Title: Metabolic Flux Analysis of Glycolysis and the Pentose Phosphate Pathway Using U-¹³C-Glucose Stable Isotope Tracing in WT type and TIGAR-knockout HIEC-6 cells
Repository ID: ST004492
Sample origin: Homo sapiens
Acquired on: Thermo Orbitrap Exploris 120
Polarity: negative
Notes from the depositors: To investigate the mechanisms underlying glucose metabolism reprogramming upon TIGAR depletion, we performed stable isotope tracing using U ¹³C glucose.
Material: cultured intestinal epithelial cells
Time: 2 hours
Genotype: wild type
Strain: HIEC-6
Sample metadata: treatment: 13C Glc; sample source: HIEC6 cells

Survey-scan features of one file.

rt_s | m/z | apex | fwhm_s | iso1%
19 | 146.9660 | 5.2e5 | 4 | -
19 | 116.9725 | 2.1e5 | 4 | -
20 | 117.9287 | 1.2e6 | 14 | -
20 | 142.9250 | 3.9e5 | 2 | -
20 | 160.9355 | 1.7e6 | 8 | -
21 | 141.0169 | 1.1e6 | 17 | -
21 | 433.1405 | 5.0e5 | 2 | 26
21 | 160.9358 | 1.2e6 | 1 | -
21 | 388.1554 | 8.8e5 | 2 | 26
21 | 135.8948 | 7.1e5 | 5 | -
21 | 489.2776 | 6.1e5 | 2 | 31
21 | 91.0220 | 4.6e5 | 2 | -
21 | 165.0409 | 3.8e5 | 2 | -
21 | 343.1703 | 3.6e5 | 2 | 28
21 | 567.2857 | 2.6e5 | 2 | 38
21 | 585.2077 | 2.3e5 | 2 | 40
21 | 555.2858 | 2.2e5 | 2 | -
21 | 573.2079 | 1.8e5 | 2 | -
21 | 234.9758 | 1.6e6 | 43 | -
21 | 455.1913 | 9.5e5 | 2 | -
21 | 865.5024 | 7.5e5 | 2 | 55
21 | 860.5344 | 5.7e5 | 2 | 49
21 | 410.2216 | 4.8e5 | 2 | 28
21 | 483.2224 | 4.5e5 | 2 | 34
21 | 205.1598 | 2.9e5 | 2 | -
21 | 819.5184 | 2.8e5 | 2 | 62
21 | 454.1951 | 2.8e5 | 2 | -
21 | 233.1547 | 2.1e5 | 9 | -
21 | 848.5345 | 2.1e5 | 2 | 52
21 | 117.9287 | 1.5e6 | 5 | -
21 | 163.8403 | 1.3e6 | 3 | -
21 | 114.9341 | 7.8e5 | 12 | -
21 | 434.2660 | 4.5e5 | 2 | 29
21 | 301.1661 | 4.4e5 | 2 | 19
21 | 132.9002 | 4.1e5 | 4 | -
21 | 190.8593 | 3.6e5 | 3 | -
21 | 191.9838 | 3.2e5 | 25 | -
21 | 137.8919 | 3.1e5 | 4 | -
21 | 250.1449 | 2.8e5 | 3 | -
21 | 427.2005 | 2.4e5 | 2 | -
22 | 165.8373 | 1.2e6 | 3 | -
22 | 167.8344 | 4.8e5 | 3 | 20
22 | 146.8634 | 3.5e5 | 2 | -
22 | 460.2240 | 2.8e5 | 3 | -
22 | 224.0280 | 8.2e5 | 5 | -
22 | 658.5164 | 6.3e5 | 2 | 37
22 | 311.2955 | 6.0e5 | 2 | 27
22 | 376.2515 | 3.2e5 | 2 | -
22 | 459.2284 | 3.1e5 | 2 | -
22 | 697.4682 | 2.9e5 | 2 | -
22 | 297.2799 | 2.7e5 | 3 | -
22 | 404.1503 | 2.6e5 | 2 | -
22 | 456.1937 | 2.5e5 | 3 | -
22 | 383.1895 | 2.5e5 | 2 | -
22 | 413.1968 | 2.0e5 | 2 | -
22 | 656.5007 | 1.9e5 | 2 | -
22 | 239.0597 | 1.4e6 | 4 | 9
22 | 293.1796 | 8.6e5 | 3 | 17
22 | 211.1340 | 6.7e5 | 2 | -
22 | 309.2800 | 5.2e5 | 2 | 21
22 | 114.9493 | 4.4e5 | 18 | -
22 | 161.9136 | 3.2e5 | 10 | -
22 | 373.0451 | 3.0e5 | 4 | 35
22 | 395.2439 | 2.6e5 | 2 | -
22 | 295.2643 | 2.5e5 | 2 | -
22 | 341.2228 | 2.5e5 | 2 | -
22 | 447.2703 | 2.3e5 | 3 | -
22 | 331.2643 | 2.3e5 | 2 | -
22 | 489.3252 | 2.0e5 | 3 | -
22 | 351.2518 | 1.9e5 | 2 | -
23 | 305.2486 | 1.5e6 | 3 | 16
23 | 363.2516 | 8.7e5 | 3 | 26
23 | 630.4849 | 8.1e5 | 2 | 43
23 | 341.2697 | 7.3e5 | 2 | 22
23 | 297.0471 | 2.9e5 | 4 | -
23 | 381.2411 | 2.7e5 | 2 | -
23 | 289.0871 | 2.7e5 | 2 | -
23 | 298.1296 | 2.6e5 | 15 | -
23 | 397.2265 | 2.3e5 | 4 | -
23 | 307.2642 | 2.3e5 | 3 | -
23 | 299.3089 | 2.3e5 | 3 | -
23 | 240.0592 | 2.1e5 | 6 | -
23 | 295.2955 | 2.0e5 | 2 | -
23 | 589.5176 | 2.0e5 | 2 | -
23 | 313.1645 | 6.7e5 | 3 | -
23 | 431.1944 | 6.7e5 | 3 | -
23 | 561.4864 | 6.5e5 | 2 | 46
23 | 868.6067 | 5.3e5 | 3 | 72
23 | 867.5950 | 4.9e5 | 4 | -
23 | 353.2098 | 4.8e5 | 3 | -
23 | 613.5412 | 4.2e5 | 2 | 49
23 | 669.4371 | 3.6e5 | 2 | -
23 | 353.2003 | 3.6e5 | 2 | -
23 | 355.1582 | 3.0e5 | 5 | -
23 | 393.1716 | 2.5e5 | 3 | -
23 | 465.2890 | 2.2e5 | 2 | -
23 | 407.1873 | 1.9e5 | 3 | -
23 | 129.0557 | 1.8e5 | 8 | -
23 | 267.2329 | 1.7e6 | 3 | 17
23 | 155.0269 | 7.3e5 | 1 | -
